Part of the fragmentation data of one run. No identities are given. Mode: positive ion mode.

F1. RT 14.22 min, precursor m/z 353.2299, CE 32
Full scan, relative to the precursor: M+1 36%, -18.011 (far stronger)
major (33-100%) at m/z 353.234.
moderate (8-33%) at m/z 215.060, 339.126.
minor (0-8%) at m/z 80.948, 197.049, 204.871, 212.983, 215.759, 220.122, 241.015, 266.984, 274.975, 335.179.

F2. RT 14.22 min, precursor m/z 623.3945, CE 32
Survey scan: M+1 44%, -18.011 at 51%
major (33-100%) at m/z 80.948, 82.945, 215.143, 243.175, 271.169, 289.181, 299.203, 302.802, 317.214, 411.291, 569.364, 587.380, 623.403.
moderate (8-33%) at m/z 129.069, 131.086, 155.081, 173.097, 201.826.

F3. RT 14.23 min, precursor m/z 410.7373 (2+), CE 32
major (33-100%) at m/z 373.169, 379.184, 397.197, 410.734, 448.305.
moderate (8-33%) at m/z 80.948, 100.941, 240.286, 285.073, 290.101, 355.163, 361.175, 396.177, 401.730, 402.214.

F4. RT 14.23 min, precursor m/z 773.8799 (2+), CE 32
major (33-100%) at m/z 439.915, 598.891, 757.867.
moderate (8-33%) at m/z 291.807, 307.802, 405.877, 435.925, 437.916, 440.914, 453.930, 464.284, 465.284, 584.910, 594.897, 596.901, 597.893, 599.890, 600.896, 612.894, 613.890, 626.892, 743.891, 755.504, 755.853, 758.867, 771.868, 916.835, 917.841.

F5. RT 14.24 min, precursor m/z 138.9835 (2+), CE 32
major (33-100%) at m/z 54.787, 263.305.

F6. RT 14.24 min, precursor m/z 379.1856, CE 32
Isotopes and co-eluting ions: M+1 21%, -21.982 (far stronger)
major (33-100%) at m/z 379.183.
minor (0-8%) at m/z 80.948, 172.940, 201.030, 285.768, 347.150, 365.161.

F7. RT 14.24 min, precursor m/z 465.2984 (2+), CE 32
major (33-100%) at m/z 465.303.
moderate (8-33%) at m/z 447.286, 456.293, 456.786.
minor (0-8%) at m/z 107.048, 140.918, 248.162, 312.181, 374.585, 442.291.

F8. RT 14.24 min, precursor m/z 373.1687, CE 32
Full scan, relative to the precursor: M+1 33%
major (33-100%) at m/z 173.011, 189.006, 230.047, 283.262, 337.205, 355.214, 359.247, 371.167.
moderate (8-33%) at m/z 69.045, 201.044, 202.122.

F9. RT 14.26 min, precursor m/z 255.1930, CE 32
major (33-100%) at m/z 84.960, 208.978, 213.011, 222.994, 241.005.
moderate (8-33%) at m/z 80.948, 139.073, 146.979, 164.989, 166.945, 168.925, 183.000, 186.936, 190.969, 195.000, 196.920, 196.957, 226.982, 231.021, 240.938.
minor (0-8%) at m/z 95.086, 98.985, 102.971, 176.990, 203.937, 225.043, 226.941, 227.032.

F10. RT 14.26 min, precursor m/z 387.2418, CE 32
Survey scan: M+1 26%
major (33-100%) at m/z 337.205, 355.216, 373.227.
moderate (8-33%) at m/z 319.194, 387.245.
minor (0-8%) at m/z 80.947, 213.079, 307.193, 325.203, 355.291, 369.228, 373.310.

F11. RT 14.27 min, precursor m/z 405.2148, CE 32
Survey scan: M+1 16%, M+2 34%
major (33-100%) at m/z 373.187, 391.196.
moderate (8-33%) at m/z 158.995, 170.997, 174.991, 189.006, 201.043, 230.045, 262.035, 371.166, 389.186, 405.210.
minor (0-8%) at m/z 80.948, 131.001, 145.017, 169.051, 171.028, 173.012, 199.028, 201.084, 203.023, 215.056.

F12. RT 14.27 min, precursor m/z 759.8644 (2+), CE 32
major (33-100%) at m/z 439.917, 598.892.
moderate (8-33%) at m/z 397.905, 405.876, 435.924, 453.925, 584.906, 596.898, 597.909, 599.891, 600.892, 612.887, 757.873, 920.836.
minor (0-8%) at m/z 291.806, 303.808, 307.801, 308.809, 331.803, 377.878, 380.741, 423.884, 437.924, 440.917, 538.869, 613.895, 743.885, 759.868.

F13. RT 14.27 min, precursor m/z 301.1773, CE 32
major (33-100%) at m/z 155.039, 173.049, 175.044, 193.056, 245.081.
moderate (8-33%) at m/z 127.006, 131.086, 133.065, 161.137, 201.871, 203.141, 212.137, 240.233, 253.867, 254.843, 269.029, 272.857, 273.865, 283.207, 287.039.

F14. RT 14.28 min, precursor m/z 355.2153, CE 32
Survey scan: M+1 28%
major (33-100%) at m/z 337.202, 355.214.
moderate (8-33%) at m/z 285.010, 319.193.
minor (0-8%) at m/z 73.046, 80.948, 83.954, 174.994, 270.847.

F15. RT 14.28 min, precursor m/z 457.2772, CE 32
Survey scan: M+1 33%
major (33-100%) at m/z 457.278.
minor (0-8%) at m/z 80.948, 89.935, 447.805, 448.293.

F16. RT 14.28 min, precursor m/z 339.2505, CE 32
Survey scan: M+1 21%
major (33-100%) at m/z 339.254.
minor (0-8%) at m/z 202.875, 218.868, 220.885, 292.921, 304.943, 310.932, 322.959, 325.177.

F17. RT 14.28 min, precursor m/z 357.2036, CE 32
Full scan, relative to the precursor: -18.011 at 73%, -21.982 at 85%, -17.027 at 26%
major (33-100%) at m/z 357.204.
minor (0-8%) at m/z 182.120, 202.874, 220.883, 278.941, 290.961, 296.954, 308.975, 314.966, 321.123.

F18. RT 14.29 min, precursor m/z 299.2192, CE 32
major (33-100%) at m/z 299.220.
minor (0-8%) at m/z 81.070, 133.065, 159.081, 215.144, 270.818, 281.193, 285.025.

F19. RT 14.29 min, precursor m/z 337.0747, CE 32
major (33-100%) at m/z 337.076.
moderate (8-33%) at m/z 195.100, 202.874, 218.868, 220.886, 290.964, 301.219, 319.229.
minor (0-8%) at m/z 51.940, 67.935, 84.938, 107.049, 135.118, 179.109, 181.084, 190.871, 191.142, 201.866, 208.885, 219.879, 221.117, 230.870, 248.876, 258.867, 308.893, 308.979, 322.945.

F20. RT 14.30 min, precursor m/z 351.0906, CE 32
major (33-100%) at m/z 218.869, 220.883, 304.941, 322.959, 351.091.
moderate (8-33%) at m/z 202.873, 258.864, 274.979.
minor (0-8%) at m/z 80.948, 84.938, 144.996, 201.866, 203.880, 219.872, 230.866, 234.902, 319.222, 337.130.

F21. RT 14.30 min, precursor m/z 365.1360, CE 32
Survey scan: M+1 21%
major (33-100%) at m/z 336.933, 365.133.
moderate (8-33%) at m/z 218.867, 220.882.
minor (0-8%) at m/z 97.033, 152.892, 202.871, 318.920.

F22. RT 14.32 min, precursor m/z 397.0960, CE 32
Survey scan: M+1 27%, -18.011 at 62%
major (33-100%) at m/z 91.054, 253.075, 279.054, 297.065.
moderate (8-33%) at m/z 131.038, 235.064, 397.096.
minor (0-8%) at m/z 56.965, 113.028, 129.022, 149.048, 160.992, 163.006, 165.022, 165.994, 179.002, 197.013, 217.054, 222.997, 261.043, 267.092, 271.084, 278.983, 293.070, 302.772, 311.081, 311.207, 313.036.

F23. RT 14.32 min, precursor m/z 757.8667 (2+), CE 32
major (33-100%) at m/z 439.913, 598.894, 757.857.
moderate (8-33%) at m/z 291.805, 303.803, 372.715, 374.729, 405.874, 435.917, 437.925, 453.929, 584.911, 594.900, 596.894, 597.892, 599.901, 612.901, 739.470, 755.874, 771.863, 915.824, 916.851, 917.833, 1075.802.
minor (0-8%) at m/z 397.901, 536.852, 582.879, 759.852.

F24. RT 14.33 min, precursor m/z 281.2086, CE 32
major (33-100%) at m/z 57.070, 70.981, 80.948, 81.071, 83.086, 84.960, 95.086, 109.103, 149.024, 150.028, 151.029, 165.094, 180.889, 208.883, 226.889.

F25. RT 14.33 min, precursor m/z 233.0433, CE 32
major (33-100%) at m/z 173.049, 201.045.
moderate (8-33%) at m/z 84.960, 99.081, 100.991, 155.038, 191.059, 205.011, 219.027.
minor (0-8%) at m/z 56.965, 57.070, 72.937, 102.971, 115.007, 127.007, 145.017, 156.991, 171.006, 173.075, 175.001, 183.033, 187.002, 187.062, 189.016, 201.079, 201.089, 219.060.

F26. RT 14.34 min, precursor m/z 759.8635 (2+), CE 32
major (33-100%) at m/z 439.915, 598.891.
moderate (8-33%) at m/z 291.805, 397.904, 405.878, 435.922, 440.911, 453.928, 584.906, 596.894, 597.903, 599.889, 612.892, 757.865, 920.849.
minor (0-8%) at m/z 297.815, 303.803, 307.802, 313.799, 377.880, 423.889, 437.917, 538.869, 556.879, 600.889, 759.858, 761.851, 918.823.

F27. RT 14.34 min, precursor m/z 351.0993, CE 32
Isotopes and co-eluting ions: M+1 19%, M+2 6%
major (33-100%) at m/z 202.874, 218.869, 220.885, 304.942, 322.957.
moderate (8-33%) at m/z 67.935, 84.938, 91.055, 139.017, 173.011, 201.867, 219.872, 230.869, 258.865, 272.981, 274.978, 282.928, 319.150, 319.226.
minor (0-8%) at m/z 51.941, 89.041, 242.907, 336.931.

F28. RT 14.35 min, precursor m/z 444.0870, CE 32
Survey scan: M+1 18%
major (33-100%) at m/z 91.054, 221.961, 278.022.
moderate (8-33%) at m/z 80.948, 105.034, 165.976, 239.971, 241.142.

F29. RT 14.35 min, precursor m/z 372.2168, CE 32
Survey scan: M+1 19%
major (33-100%) at m/z 60.081, 283.265.
moderate (8-33%) at m/z 51.023, 138.929.

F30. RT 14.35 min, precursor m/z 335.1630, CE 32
major (33-100%) at m/z 91.054, 302.779.

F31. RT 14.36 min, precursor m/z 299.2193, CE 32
major (33-100%) at m/z 155.143, 159.081, 203.143, 215.143, 253.195, 255.858, 281.190, 283.049, 285.028, 285.858.
moderate (8-33%) at m/z 83.087, 84.959, 95.085, 155.087, 159.120, 161.132, 254.854, 268.991.

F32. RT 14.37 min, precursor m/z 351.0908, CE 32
major (33-100%) at m/z 202.874, 304.943, 322.956, 351.092.
moderate (8-33%) at m/z 218.869, 220.884, 274.981.
minor (0-8%) at m/z 68.083, 80.948, 84.960, 139.015, 201.866, 219.873, 258.862, 272.984, 292.231, 319.142, 319.221, 336.930.

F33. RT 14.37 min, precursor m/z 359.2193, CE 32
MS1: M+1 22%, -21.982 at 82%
major (33-100%) at m/z 359.220.
minor (0-8%) at m/z 80.948.

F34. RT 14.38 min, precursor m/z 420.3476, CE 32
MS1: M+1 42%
major (33-100%) at m/z 149.060, 298.312, 420.351.
moderate (8-33%) at m/z 105.034, 292.043.
minor (0-8%) at m/z 88.076, 102.091, 120.125, 149.023, 150.027, 169.947, 235.976.

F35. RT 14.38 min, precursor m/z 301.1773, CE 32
major (33-100%) at m/z 245.079.

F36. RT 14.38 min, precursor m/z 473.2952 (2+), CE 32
major (33-100%) at m/z 473.300.
moderate (8-33%) at m/z 107.049, 119.050, 123.044, 147.044, 165.055, 359.215, 450.294, 455.281, 464.290.
minor (0-8%) at m/z 80.948, 95.131, 182.081, 220.872, 432.282, 441.291, 464.790.

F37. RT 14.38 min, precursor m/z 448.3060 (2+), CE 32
major (33-100%) at m/z 448.308.
moderate (8-33%) at m/z 425.304.
minor (0-8%) at m/z 73.027, 91.054, 104.868, 348.219, 375.256, 416.286, 430.296, 438.782, 439.295.

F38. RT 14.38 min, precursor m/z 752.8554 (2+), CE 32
major (33-100%) at m/z 416.279, 417.284, 418.288, 439.920, 598.891.
moderate (8-33%) at m/z 290.212, 405.873, 419.284, 440.910, 453.925, 584.885, 599.892, 600.887, 612.872, 711.824, 734.488, 735.453, 757.859, 814.787.
minor (0-8%) at m/z 225.130, 289.202, 309.543, 397.909, 421.900, 526.831, 552.860, 653.773, 920.824.

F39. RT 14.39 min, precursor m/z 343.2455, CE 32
major (33-100%) at m/z 284.267, 343.244.
moderate (8-33%) at m/z 231.005, 283.263.
minor (0-8%) at m/z 57.070, 71.062, 71.086, 83.086, 85.101, 95.085, 149.024, 240.233, 249.016.

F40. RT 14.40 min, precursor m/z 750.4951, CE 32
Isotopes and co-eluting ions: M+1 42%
major (33-100%) at m/z 416.279.
minor (0-8%) at m/z 92.887, 104.078, 105.071, 123.907, 189.153, 215.145, 232.136, 233.142, 244.210, 246.150, 281.191, 289.202, 299.199, 302.781, 370.273, 732.485.

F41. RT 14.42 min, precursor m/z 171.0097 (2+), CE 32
major (33-100%) at m/z 108.941, 110.957, 157.018.
moderate (8-33%) at m/z 72.045, 74.931, 78.931, 89.071, 92.946, 95.933, 96.941, 106.957, 124.937, 124.970, 126.952, 128.987, 138.952, 156.963.
minor (0-8%) at m/z 62.936, 78.950, 79.939, 97.949, 114.970, 136.935, 139.007, 142.946, 143.003, 155.002, 158.018.

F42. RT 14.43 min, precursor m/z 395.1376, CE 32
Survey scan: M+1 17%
major (33-100%) at m/z 235.064, 253.076, 279.054, 297.063, 363.110.
moderate (8-33%) at m/z 131.039, 311.074.

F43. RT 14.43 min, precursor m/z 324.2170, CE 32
major (33-100%) at m/z 80.948, 202.874, 209.883, 218.869, 219.874, 220.884, 290.965, 296.954, 308.979, 309.937, 314.963.
moderate (8-33%) at m/z 72.937, 84.938, 191.876, 201.862, 203.881, 208.884, 270.991, 278.945.

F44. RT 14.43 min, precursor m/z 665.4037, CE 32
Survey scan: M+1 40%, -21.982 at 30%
major (33-100%) at m/z 665.402.
moderate (8-33%) at m/z 647.392.
minor (0-8%) at m/z 73.929, 192.047, 644.212.

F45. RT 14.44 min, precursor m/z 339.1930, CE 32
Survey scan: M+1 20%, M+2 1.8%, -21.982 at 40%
major (33-100%) at m/z 339.191.
minor (0-8%) at m/z 339.387.

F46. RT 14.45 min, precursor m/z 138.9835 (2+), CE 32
major (33-100%) at m/z 50.410, 56.410, 60.548, 64.605, 106.440, 205.353.

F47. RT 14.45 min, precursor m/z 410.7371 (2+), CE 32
major (33-100%) at m/z 355.158, 373.166, 448.307.
moderate (8-33%) at m/z 374.163, 392.724, 401.729, 449.307.
minor (0-8%) at m/z 80.949, 221.965, 222.150, 278.022, 283.948, 379.109, 387.181, 430.302.

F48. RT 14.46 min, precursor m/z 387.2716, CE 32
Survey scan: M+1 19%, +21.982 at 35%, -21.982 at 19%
major (33-100%) at m/z 355.155, 373.167, 387.269.
minor (0-8%) at m/z 56.965, 80.948, 165.023, 183.033, 197.047, 201.042, 229.090, 247.101, 261.078, 265.110, 279.089, 297.103, 355.247, 356.159, 373.056, 374.172.

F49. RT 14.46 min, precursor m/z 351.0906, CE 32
major (33-100%) at m/z 322.956, 351.092.
moderate (8-33%) at m/z 202.874, 218.869, 220.884, 274.981, 304.942.
minor (0-8%) at m/z 67.935, 80.948, 184.867, 203.881, 219.876, 234.898, 258.866, 272.984, 302.768, 319.223, 336.925, 337.136, 340.959.

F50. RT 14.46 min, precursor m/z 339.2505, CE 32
major (33-100%) at m/z 339.193.
minor (0-8%) at m/z 339.385.

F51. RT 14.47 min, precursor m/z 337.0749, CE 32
major (33-100%) at m/z 218.868, 337.076.
moderate (8-33%) at m/z 202.872, 208.885, 219.875, 220.884, 258.866, 290.962, 308.898, 308.970, 322.923.
minor (0-8%) at m/z 51.940, 67.935, 84.937, 125.021, 188.827, 190.874, 201.864, 203.881, 216.888, 227.754, 230.868, 234.900, 242.905, 254.111, 304.940, 305.218, 319.227.

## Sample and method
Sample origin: Homo sapiens
MS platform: Thermo Q Exactive HF-X Orbitrap
Sample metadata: material: seminal plasma; birth outcome: Live birth; clinical group: low semen quality; chromatography: Reversed phase; Acquity UPLC HSS T3 C18 (100 x 2.1mm, 1.8um); seminal quality: LSQ
Dataset: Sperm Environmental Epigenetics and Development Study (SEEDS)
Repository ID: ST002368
